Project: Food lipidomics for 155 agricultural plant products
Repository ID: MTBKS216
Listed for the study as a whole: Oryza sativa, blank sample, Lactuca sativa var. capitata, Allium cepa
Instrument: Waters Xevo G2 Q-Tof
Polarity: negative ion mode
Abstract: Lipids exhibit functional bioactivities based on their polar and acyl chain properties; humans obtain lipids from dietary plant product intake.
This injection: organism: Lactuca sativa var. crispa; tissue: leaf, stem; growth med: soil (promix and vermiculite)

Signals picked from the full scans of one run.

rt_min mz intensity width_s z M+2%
9.45 187.939 2.3e2 4 - -
9.45 139.008 2.0e2 3 - -
9.45 673.469 2.9e2 3 - -
9.45 201.961 2.1e2 2 - -
9.45 758.471 1.8e2 4 - -
9.46 136.051 3.4e2 1 - -
9.46 137.005 3.8e2 1 - -
9.46 123.058 2.4e2 2 - -
9.46 195.814 2.2e2 3 - -
9.47 672.467 6.0e2 7 - -
9.47 142.882 2.3e2 4 - -
9.47 320.717 2.1e2 5 - -
9.47 734.458 4.8e2 2 - -
9.47 106.042 1.9e2 2 - -
9.47 174.952 2.5e2 1 - -
9.47 939.530 2.0e2 4 - -
9.47 134.036 1.8e2 3 - -
9.48 142.886 2.6e2 3 - -
9.48 697.482 4.8e2 6 - -
9.48 219.848 2.7e2 3 - -
9.49 791.400 2.7e2 2 - -
9.49 793.440 2.0e2 3 - -
9.49 699.497 2.4e2 2 - -
9.50 696.469 6.6e2 4 - -
9.50 322.711 4.2e2 4 - -
9.51 938.534 2.3e2 3 - -
9.51 144.882 5.7e2 2 - -
9.51 691.422 3.5e2 3 - -
9.52 180.843 6.8e2 3 - -
9.52 937.519 3.7e2 2 - -
9.52 698.480 2.7e2 1 - -
9.53 952.507 2.7e2 2 - -
9.53 219.848 2.4e2 2 - -
9.53 137.029 2.2e2 2 - -
9.53 756.432 3.5e2 3 - -
9.53 937.536 2.9e2 4 - -
9.54 146.969 2.6e2 2 - -
9.55 180.840 6.3e2 1 - -
9.55 758.453 2.3e2 1 - -
9.55 187.942 3.4e2 2 - -
9.55 127.053 2.2e2 3 - -
9.55 763.446 1.7e2 5 - -
9.56 144.885 2.4e2 3 - -
9.56 195.810 2.4e2 1 - -
9.56 692.415 2.2e2 1 - -
9.56 769.430 2.7e2 2 - -
9.56 842.591 1.8e2 2 - -
9.57 137.032 3.2e2 2 - -
9.58 146.879 2.0e2 2 - -
9.58 694.452 6.0e2 4 - -
9.58 322.719 2.3e2 1 - -
9.58 204.941 1.8e2 1 - -
9.59 107.028 2.0e2 2 - -
9.59 937.547 3.2e2 3 - -
9.60 739.448 1.8e2 1 - -
9.60 795.374 1.6e2 1 - -
9.60 672.465 6.3e2 12 1 -
9.60 127.052 1.8e2 3 - -
9.61 670.455 3.3e2 9 - -
9.61 136.056 2.1e2 2 - -
9.62 144.881 3.0e2 5 - -
9.62 106.041 2.5e2 2 - -
9.63 694.428 2.2e2 2 - -
9.63 142.883 2.1e2 3 - -
9.63 158.974 6.7e2 3 - -
9.63 199.805 3.1e2 2 - -
9.63 219.848 3.1e2 2 - -
9.64 672.477 5.1e2 2 - -
9.64 195.814 4.3e2 2 - -
9.64 793.427 3.9e2 2 - -
9.64 758.459 1.7e2 2 - -
9.64 320.720 2.6e2 3 - -
9.64 106.044 1.6e2 2 - -
9.65 322.717 2.5e2 2 - -
9.65 938.528 3.2e2 3 - -
9.66 134.038 2.2e2 2 - -
9.66 692.443 2.0e2 1 - -
9.66 670.456 3.6e2 2 - -
9.66 734.456 2.5e2 2 - -
9.66 219.850 1.7e2 2 - -
9.66 763.453 1.6e2 2 - -
9.67 1002.832 5.2e2 2 - -
9.67 696.459 5.1e2 5 - -
9.67 937.515 3.2e2 3 - -
9.67 123.059 2.0e2 4 - -
9.67 793.440 1.8e2 2 - -
9.68 952.531 1.7e2 2 - -
9.68 150.070 2.1e2 1 - -
9.69 696.471 6.0e2 3 - -
9.69 101.937 2.6e2 2 - -
9.69 1003.829 5.2e2 3 1 -
9.71 195.815 3.3e2 5 - -
9.71 158.977 6.7e2 12 - -
9.71 100.931 3.9e2 2 - -
9.71 148.053 2.5e2 6 - -
9.72 673.469 3.3e2 1 - -
9.72 201.962 3.2e2 1 - -
9.72 106.043 2.0e2 1 - -
9.73 320.721 3.9e2 3 - -
9.73 142.884 3.5e2 3 - -
9.73 150.070 2.1e2 1 - -
9.73 1004.828 3.9e2 2 - -
9.74 952.517 1.8e2 5 - -
9.74 670.443 3.5e2 1 - -
9.74 322.715 2.0e2 4 - -
9.74 146.968 1.8e2 3 - -
9.75 109.044 5.6e2 3 - -
9.75 137.010 2.7e2 3 - -
9.75 195.811 2.0e2 2 - -
9.75 1003.841 6.5e2 4 - -
9.76 691.436 3.9e2 6 - -
9.76 123.060 2.3e2 1 - -
9.77 144.881 3.6e2 3 - -
9.77 127.054 1.7e2 2 - -
9.77 938.526 3.6e2 3 - -
9.77 182.838 2.5e2 2 - -
9.77 739.438 2.0e2 2 - -
9.78 112.998 1.8e2 1 - -
9.79 137.038 1.8e2 2 - -
9.79 673.484 2.9e2 2 - -
9.79 797.391 2.6e2 1 - -
9.79 124.055 1.8e2 1 - -
9.80 142.882 4.9e2 1 - -
9.81 698.502 2.0e2 2 - -
9.81 939.529 1.8e2 3 - -
9.81 707.449 1.6e2 2 - -
9.82 320.716 5.6e2 1 - -
9.82 159.977 2.0e2 1 - -
9.82 106.039 3.3e2 2 - -
9.82 937.522 3.3e2 2 - -
9.83 780.433 2.2e2 1 - -
9.83 1003.823 2.6e2 1 - -
9.83 697.479 5.9e2 12 - -
9.83 952.517 1.7e2 3 - -
9.84 322.720 2.0e2 3 - -
9.84 144.887 1.9e2 3 - -
9.84 1472.937 2.8e2 3 - -
9.84 670.464 2.7e2 5 - -
9.84 752.415 2.6e2 2 - -
9.84 137.013 2.2e2 3 - -
9.84 758.465 1.6e2 3 - -
9.85 672.466 6.2e2 7 1 21
9.85 673.480 2.8e2 2 - -
9.85 699.490 1.9e2 2 - -
9.86 187.946 4.0e2 2 - -
9.86 195.813 1.9e2 5 - -
9.87 757.439 3.2e2 2 - -
9.87 123.058 2.5e2 2 - -
9.87 142.881 2.8e2 5 - -
9.87 691.430 2.2e2 4 - -
9.89 144.881 3.3e2 3 - -
9.89 937.533 3.7e2 1 - -
9.89 101.934 1.6e2 2 - -
9.90 158.975 6.1e2 2 - -
9.90 691.420 3.3e2 2 - -
9.90 699.487 2.1e2 2 - -
9.91 159.978 2.0e2 5 - -
9.91 698.488 2.3e2 2 - -
9.91 127.054 1.9e2 2 - -
9.91 146.964 1.8e2 3 - -
9.92 937.514 2.7e2 1 - -
9.92 148.054 1.6e2 2 - -
9.92 673.474 3.1e2 1 - -
9.93 937.539 4.1e2 1 1 -
9.93 322.712 2.6e2 1 - -
9.93 162.844 2.4e2 1 - -
9.94 121.042 1.8e2 2 - -
9.94 672.476 5.2e2 5 - -
9.94 106.038 1.7e2 2 - -
9.95 691.436 3.7e2 2 - -
9.95 187.938 1.9e2 2 - -
9.96 696.467 7.0e2 2 - -
9.96 939.526 3.0e2 1 - -
9.97 870.618 1.7e2 2 - -
9.97 729.414 2.4e2 2 - -
9.97 195.815 1.6e2 2 - -
9.98 106.043 4.3e2 2 - -
9.98 951.507 1.7e2 3 - -
9.98 669.449 6.3e2 16 - -
9.99 692.439 2.8e2 1 - -
9.99 124.054 1.6e2 4 - -
9.99 139.010 1.6e2 1 - -
9.99 123.059 2.4e2 3 - -
9.99 485.284 1.8e2 1 - -
10.00 697.476 5.5e2 1 - -
10.00 134.038 2.6e2 1 - -
10.00 136.052 2.0e2 2 - -
10.00 793.423 3.1e2 2 - -
10.00 769.443 1.6e2 2 - -
10.01 137.039 2.2e2 2 - -
10.01 880.369 1.7e2 2 - -
10.02 322.715 2.8e2 1 - -
10.02 182.839 2.6e2 5 - -
10.02 694.453 5.8e2 2 - -
10.02 320.720 5.2e2 2 - -
10.02 144.883 3.5e2 1 - -
10.02 757.454 1.9e2 2 - -
10.03 734.459 3.3e2 4 - -
10.03 231.932 2.1e2 1 - -
10.04 158.978 6.7e2 3 - -
